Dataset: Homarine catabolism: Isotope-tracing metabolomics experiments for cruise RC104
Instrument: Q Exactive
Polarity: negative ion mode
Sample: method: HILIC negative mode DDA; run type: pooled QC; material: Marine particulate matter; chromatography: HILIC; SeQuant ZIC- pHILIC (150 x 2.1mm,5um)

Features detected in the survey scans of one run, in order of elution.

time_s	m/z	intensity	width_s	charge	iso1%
212	130.0398	5.3e4	5	-	-
212	121.0506	5.1e4	5	-	-
212	131.0350	4.7e4	11	-	-
212	159.0665	4.7e4	7	-	-
212	110.0346	4.5e4	8	-	-
212	122.0347	4.4e4	5	-	-
212	171.0666	4.3e4	12	-	-
212	118.0397	4.3e4	14	-	-
212	124.0503	4.0e4	22	-	-
212	186.0775	3.9e4	27	-	-
212	147.0661	3.9e4	5	-	-
212	114.0183	3.7e4	16	-	-
212	96.0553	3.6e4	11	-	-
212	162.0661	3.0e4	8	-	-
212	149.0457	2.1e4	9	-	-
212	202.0733	1.9e4	7	-	-
212	162.0775	1.7e4	8	-	-
212	140.0453	1.7e4	20	-	-
212	152.0454	1.6e4	8	-	-
212	110.0428	1.4e4	16	-	-
213	93.0081	2.7e4	18	-	-
213	123.0187	1.6e4	18	-	-
213	84.0190	1.5e4	37	-	-
213	135.0551	1.5e4	12	-	-
215	133.9904	1.0e5	23	-	-
215	141.0001	6.7e4	14	-	-
215	212.0187	2.7e4	16	-	-
215	207.9441	1.5e4	133	-	-
215	105.9881	1.4e4	40	-	-
216	61.0256	1.8e4	36	-	-
218	145.0508	7.7e4	4	-	-
218	66.0084	2.8e4	13	-	-
218	61.0164	2.5e4	9	-	-
218	119.0602	2.1e4	20	-	-
218	61.0202	1.5e4	16	-	-
218	160.0141	1.3e4	52	-	-
219	61.1149	9.5e4	7	-	-
219	211.2791	4.7e4	12	-	-
219	312.9011	1.4e4	19	-	-
222	212.1324	3.2e4	11	-	-
222	281.2481	1.9e4	108	-	-
222	75.9932	1.5e4	27	-	-
222	115.0053	1.5e4	12	-	-
223	155.0702	1.3e4	20	-	-
224	131.0351	5.3e4	5	-	-
224	147.0664	5.1e4	14	-	-
224	157.0509	4.6e4	9	-	-
224	127.0500	1.6e4	20	-	-
224	161.0821	1.5e4	27	-	-
226	61.0165	2.8e4	13	-	-
226	212.0190	1.8e4	16	-	-
226	153.0182	1.5e4	44	-	-
227	143.0338	1.6e4	39	-	-
228	147.0188	1.3e4	26	-	-
230	120.0554	9.2e4	5	-	-
230	145.0508	8.9e4	5	-	-
230	130.0398	6.4e4	9	-	-
230	107.0430	6.1e4	7	-	-
230	121.0506	5.5e4	5	-	-
230	171.0666	4.6e4	7	-	-
230	159.0665	4.1e4	8	-	-
230	134.0460	3.5e4	28	-	-
230	146.0711	3.5e4	4	-	-
230	172.0618	1.7e4	7	-	-
230	171.1016	1.6e4	35	-	-
230	110.0428	1.6e4	25	-	-
231	121.0282	3.5e4	14	-	-
231	111.0185	2.6e4	11	-	-
231	212.1225	1.6e4	61	-	-
231	184.0064	1.4e4	21	-	-
231	101.0230	1.3e4	59	-	-
232	136.9901	5.4e4	23	-	-
232	231.1343	1.5e4	55	-	-
234	215.0551	2.8e4	24	-	-
234	289.0925	1.5e4	28	-	-
235	96.9760	6.8e4	36	-	-
235	170.9958	1.3e4	13	-	-
236	85.0281	7.7e4	275	-	-
236	186.1126	5.4e4	24	-	-
236	157.0859	2.9e4	19	-	-
236	160.9531	1.6e4	55	-	-
236	61.0035	1.4e4	29	-	-
239	148.9232	3.4e4	17	-	-
239	138.0378	2.1e4	17	-	-
239	127.0500	1.4e4	15	-	-
240	98.9477	8.7e4	122	-	-
240	173.0445	2.9e4	30	-	-
240	145.0130	1.5e4	15	-	-
242	150.9211	3.3e4	19	-	-
242	154.9462	1.6e4	86	-	-
242	355.1869	1.3e4	98	-	-
243	93.0444	1.1e5	25	-	-
243	61.0010	8.1e4	8	-	-
243	95.0237	3.6e4	13	-	-
243	111.0186	3.5e4	21	-	-
243	95.9843	1.5e4	46	-	-
244	145.0508	9.1e4	11	-	-
244	65.0132	5.3e4	11	-	-
244	110.0346	4.7e4	9	-	-
244	124.0503	4.5e4	9	-	-
244	130.0398	3.8e4	22	-	-
244	171.0665	3.7e4	14	-	-
244	147.0665	3.2e4	9	-	-
244	159.0664	3.1e4	9	-	-
244	108.0554	3.0e4	14	-	-
244	76.9867	2.0e4	7	-	-
244	175.0616	1.8e4	20	-	-
244	119.0602	1.5e4	8	-	-
245	96.9760	6.5e4	11	-	-
248	141.0002	7.9e4	65	-	-
248	131.0701	1.7e4	8	-	-
248	235.9530	1.5e4	22	-	-
249	172.0618	1.5e4	8	-	-
252	160.9714	1.6e4	26	-	-
254	84.0077	6.2e4	181	-	-
254	238.1273	1.8e4	89	-	-
254	96.9104	1.3e4	16	-	-
259	61.1149	8.6e4	16	-	-
259	80.9638	5.4e4	130	-	-
259	172.9569	4.6e4	115	-	-
259	187.1078	3.3e4	25	-	-
259	167.9306	3.2e4	38	-	-
259	294.1788	1.4e4	119	-	-
260	61.0258	1.5e4	37	-	-
260	111.0438	1.3e4	20	-	-
261	214.0802	1.2e5	7	-	-
261	121.0506	1.0e5	5	-	-
261	136.0504	5.3e4	5	-	-
261	122.0347	4.5e4	5	-	-
261	163.0615	4.5e4	16	-	-
261	131.0350	4.0e4	7	-	-
261	61.0169	3.3e4	24	-	-
261	112.9702	1.4e4	25	-	-
263	145.0508	5.5e4	15	-	-
263	212.0174	3.7e4	23	-	-
263	211.9113	1.3e4	11	-	-
264	84.9498	1.2e5	41	-	-
264	61.1149	9.9e4	9	-	-
264	212.8742	4.9e4	21	-	-
265	122.0234	7.9e4	29	-	-
265	61.0360	3.3e4	29	-	-
265	159.0287	1.7e4	26	-	-
267	143.0701	8.9e4	41	-	-
268	120.0554	1.1e5	11	-	-
268	105.0445	9.2e4	11	-	-
268	133.0507	7.2e4	5	-	-
268	130.0398	6.8e4	11	-	-
268	159.0666	6.0e4	7	-	-
268	171.0666	5.6e4	10	-	-
268	148.0505	5.5e4	11	-	-
268	134.0347	5.3e4	12	-	-
268	121.0507	5.2e4	11	-	-
268	157.0508	4.4e4	7	-	-
268	147.0664	4.4e4	16	-	-
268	186.0776	4.3e4	5	-	-
268	124.0503	4.0e4	11	-	-
268	96.0554	3.4e4	11	-	-
268	175.0616	3.3e4	24	-	-
268	162.0662	3.3e4	13	-	-
268	144.0555	3.0e4	15	-	-
268	189.0771	2.8e4	28	-	-
268	198.0779	2.7e4	5	-	-
268	146.0711	2.4e4	36	-	-
268	135.0551	2.0e4	12	-	-
268	61.1153	1.9e4	13	-	-
268	161.0822	1.8e4	31	-	-
268	156.0556	1.8e4	31	-	-
268	162.0775	1.7e4	12	-	-
268	119.0237	1.6e4	19	-	-
268	123.0187	1.5e4	25	-	-
268	160.0506	1.3e4	24	-	-
269	61.0135	1.6e4	24	-	-
269	75.9932	1.6e4	33	-	-
269	153.0546	1.3e4	45	-	-
272	165.0771	1.4e4	12	-	-
273	136.0504	5.1e4	11	-	-
273	134.0711	2.5e4	29	-	-
275	109.0645	1.4e4	13	-	-
276	178.0261	1.8e4	16	-	-
276	188.0919	1.7e4	11	-	-
276	90.9321	1.3e4	43	-	-
277	212.1306	3.8e4	29	-	-
277	136.8619	1.5e4	36	-	-
279	207.0881	2.5e4	23	-	-
279	185.0116	1.6e4	13	-	-
280	87.0074	1.1e5	26	-	-
280	155.0008	3.1e4	20	-	-
280	213.0112	2.6e4	28	-	-
281	97.0281	1.3e4	38	-	-
283	103.0387	2.1e4	33	-	-
283	77.9682	1.3e4	9	-	-
283	74.0234	1.3e4	30	-	-
284	145.0508	9.1e4	12	-	-
284	105.0444	7.0e4	13	-	-
284	120.0554	6.5e4	13	-	-
284	121.0506	4.8e4	13	-	-
284	131.0350	4.7e4	23	-	-
284	118.0397	4.3e4	13	-	-
284	130.0398	4.3e4	13	-	-
284	163.0615	3.1e4	13	-	-
284	173.0823	2.3e4	23	-	-
284	265.1570	1.6e4	19	-	-
284	116.0241	1.6e4	21	-	-
284	121.0394	1.5e4	9	-	-
284	165.0771	1.4e4	56	-	-
284	297.1525	1.4e4	57	-	-
285	82.0397	1.2e5	13	-	-
285	115.0387	9.6e4	37	-	-
285	92.0240	8.5e4	13	-	-
285	111.0550	4.7e4	25	-	-
285	110.0347	3.7e4	12	-	-
285	147.0665	3.4e4	13	-	-
285	66.0084	2.2e4	8	-	-
285	76.9867	1.9e4	9	-	-
285	152.0454	1.6e4	9	-	-
285	149.0596	1.5e4	34	-	-
287	108.0190	1.8e4	25	-	-
288	217.1186	2.9e4	27	-	-
288	185.0117	1.5e4	9	-	-
289	108.0554	2.6e4	14	-	-
289	357.0610	1.8e4	22	-	-
289	212.0253	1.7e4	59	-	-
290	139.0058	2.9e4	17	-	-
290	211.0663	1.5e4	46	-	-
292	61.0361	3.0e4	8	-	-
292	152.0376	2.6e4	23	-	-
293	176.8423	1.6e4	38	-	-
294	96.9761	7.4e4	58	-	-
294	178.8417	1.4e4	20	-	-
294	211.9117	1.3e4	12	-	-
296	133.0395	1.5e4	7	-	-
296	178.8143	1.4e4	70	-	-
297	108.9951	1.5e4	27	-	-
298	212.3619	1.3e4	12	-	-
300	160.0141	1.3e4	57	-	-
301	80.9638	5.0e4	74	-	-
301	212.1307	3.6e4	34	-	-
301	139.0024	1.3e4	19	-	-
302	92.0240	8.9e4	12	-	-
302	120.0554	7.4e4	12	-	-
302	105.0444	6.4e4	8	-	-
302	107.0431	5.6e4	12	-	-
302	150.0662	5.4e4	8	-	-
302	122.0347	3.3e4	9	-	-
302	108.0554	2.7e4	12	-	-
302	175.0616	2.3e4	44	-	-
302	121.0394	2.2e4	22	-	-
302	134.0711	2.1e4	13	-	-
302	110.0427	1.9e4	18	-	-
302	149.0457	1.5e4	12	-	-
302	194.9388	1.4e4	131	-	-
302	94.0285	1.4e4	60	-	-
304	188.0918	1.4e4	8	-	-
304	101.0343	1.4e4	5	-	-
305	61.0042	1.6e4	29	-	-
306	61.1149	1.1e5	6	-	-
306	212.8744	5.7e4	8	-	-
306	124.0003	1.6e4	63	-	-
306	134.8649	1.3e4	6	-	-
307	61.0166	3.2e4	13	-	-
307	178.8143	1.4e4	17	-	-
307	182.9304	1.3e4	55	-	-
309	141.0002	7.7e4	24	-	-
309	61.0256	1.9e4	51	-	-
309	113.0343	1.5e4	27	-	-
310	135.0430	3.8e4	24	-	-
310	61.0254	1.7e4	15	-	-
310	272.0181	1.6e4	29	-	-
313	93.0000	7.3e4	22	-	-
314	133.0314	2.8e4	203	-	-
314	198.0779	1.7e4	11	-	-
315	145.0508	5.3e4	7	-	-
317	141.0002	7.4e4	13	-	-
317	207.0656	5.7e4	62	-	-
317	211.2786	4.5e4	19	-	-
319	197.0420	3.0e4	35	-	-
319	162.0662	2.8e4	20	-	-
319	90.0084	1.6e4	14	-	-
319	173.0824	1.5e4	16	-	-
321	145.0508	8.1e4	5	-	-
321	119.0602	1.3e4	13	-	-
322	207.9442	1.9e4	17	-	-
322	167.9516	1.7e4	9	-	-
322	211.0618	1.5e4	14	-	-
322	135.0551	1.3e4	22	-	-
322	110.0427	1.3e4	13	-	-
323	273.9165	1.3e4	6	-	-
325	235.9531	2.0e4	40	-	-
325	132.0191	1.4e4	18	-	-
327	61.0164	3.7e4	19	-	-
327	273.0759	2.8e4	40	-	-
327	252.9297	2.3e4	11	-	-
327	157.0108	1.4e4	34	-	-
327	225.9261	1.4e4	14	-	-
330	241.8984	8.7e4	33	-	-
330	231.9428	3.3e4	24	-	-
330	250.8913	2.5e4	20	-	-
330	119.9776	1.5e4	22	-	-
331	245.8943	4.4e4	21	-	-
331	124.9827	2.6e4	29	-	-
331	215.8368	1.9e4	50	-	-
332	243.8988	1.1e5	24	-	-
332	248.8930	5.1e4	19	-	-
332	159.8857	2.0e4	23	-	-
334	61.9901	6.1e4	43	-	-
334	251.0314	1.5e4	15	-	-
335	73.0281	1.2e5	30	-	-
335	103.9188	2.5e4	23	-	-
336	131.0351	5.9e4	8	-	-
336	129.0180	4.8e4	33	-	-
336	157.0508	4.3e4	24	-	-
336	171.0666	4.0e4	19	-	-
336	186.9048	2.5e4	37	-	-
336	316.7386	1.7e4	32	-	-
336	146.0348	1.5e4	14	-	-
336	112.0503	1.3e4	23	-	-
338	281.2481	1.6e4	61	-	-
339	62.9840	4.5e4	37	-	-
340	164.9629	3.3e4	32	-	-
340	212.1241	2.3e4	9	-	-
340	224.8026	2.1e4	61	-	-
340	123.0186	1.7e4	24	-	-
341	212.8739	7.2e4	19	-	-
341	133.0508	5.6e4	9	-	-
341	121.0506	4.7e4	42	-	-
341	144.0555	2.5e4	34	-	-
342	141.0002	9.3e4	103	-	-
342	163.0615	3.8e4	22	-	-
342	180.0705	2.9e4	13	-	-
342	61.0080	1.9e4	26	-	-
342	211.0664	1.8e4	5	-	-
342	74.0232	1.6e4	9	-	-
342	123.6858	1.3e4	28	-	-
342	162.9388	1.3e4	24	-	-
344	61.0360	4.9e4	14	-	-
344	211.7862	1.7e4	46	-	-
345	82.0397	1.0e5	24	-	-
345	65.0132	6.5e4	13	-	-
345	111.0550	5.6e4	17	-	-
345	136.0504	5.4e4	15	-	-
345	68.0128	5.3e4	6	-	-
345	212.0161	4.4e4	33	-	-
345	122.0347	4.1e4	14	-	-
345	65.9972	2.9e4	16	-	-
345	212.0254	2.6e4	24	-	-
345	316.9205	2.4e4	27	-	-
345	137.0344	2.4e4	9	-	-
345	173.0822	2.2e4	9	-	-
345	175.0615	2.1e4	13	-	-
345	110.0427	1.6e4	13	-	-
345	172.0618	1.4e4	18	-	-
345	117.0188	1.4e4	14	-	-
346	120.0554	6.5e4	24	-	-
346	61.9839	5.5e4	37	-	-
346	212.1312	4.6e4	45	-	-
346	93.0081	3.1e4	20	-	-
346	114.0183	3.1e4	15	-	-
346	95.0237	2.9e4	19	-	-
346	113.0343	1.3e4	21	-	-
346	156.0555	1.3e4	24	-	-
348	93.0332	1.0e5	41	-	-
348	211.2779	6.0e4	11	-	-
348	159.0665	3.1e4	27	-	-
348	186.9576	2.0e4	30	-	-
348	281.2481	1.8e4	60	-	-
348	165.0770	1.5e4	9	-	-
348	119.0602	1.4e4	15	-	-
349	146.0712	2.1e4	67	-	-
350	61.0364	2.7e4	31	-	-
350	62.9992	1.8e4	37	-	-
351	92.0240	1.0e5	5	-	-
351	134.0347	6.5e4	15	-	-
351	61.0167	5.4e4	6	-	-
351	99.0186	5.1e4	15	-	-
351	138.0660	4.3e4	11	-	-
351	124.0504	4.1e4	20	-	-
351	134.0711	3.8e4	14	-	-
351	186.0775	3.5e4	29	-	-
351	147.0664	3.2e4	36	-	-
351	152.0376	2.2e4	21	-	-
351	158.9552	2.1e4	85	-	-
354	211.2789	6.3e4	9	-	-
354	212.0175	4.7e4	82	-	-
354	61.0256	2.2e4	51	-	-
354	61.9780	1.7e4	36	-	-
354	207.9442	1.5e4	11	-	-
354	115.0055	1.3e4	15	-	-
355	71.0125	7.5e4	39	-	-
355	101.9795	4.3e4	78	-	-
355	236.1244	1.4e4	9	-	-
356	61.0023	2.3e4	76	-	-
356	211.0663	1.6e4	57	-	-
356	177.0772	1.4e4	26	-	-
358	212.1321	3.9e4	13	-	-
358	61.0167	3.8e4	9	-	-
358	167.9516	1.6e4	36	-	-
359	91.0387	7.5e4	30	-	-
359	157.0859	1.4e4	45	-	-
360	211.2790	4.8e4	12	-	-
361	62.9917	1.7e4	26	-	-
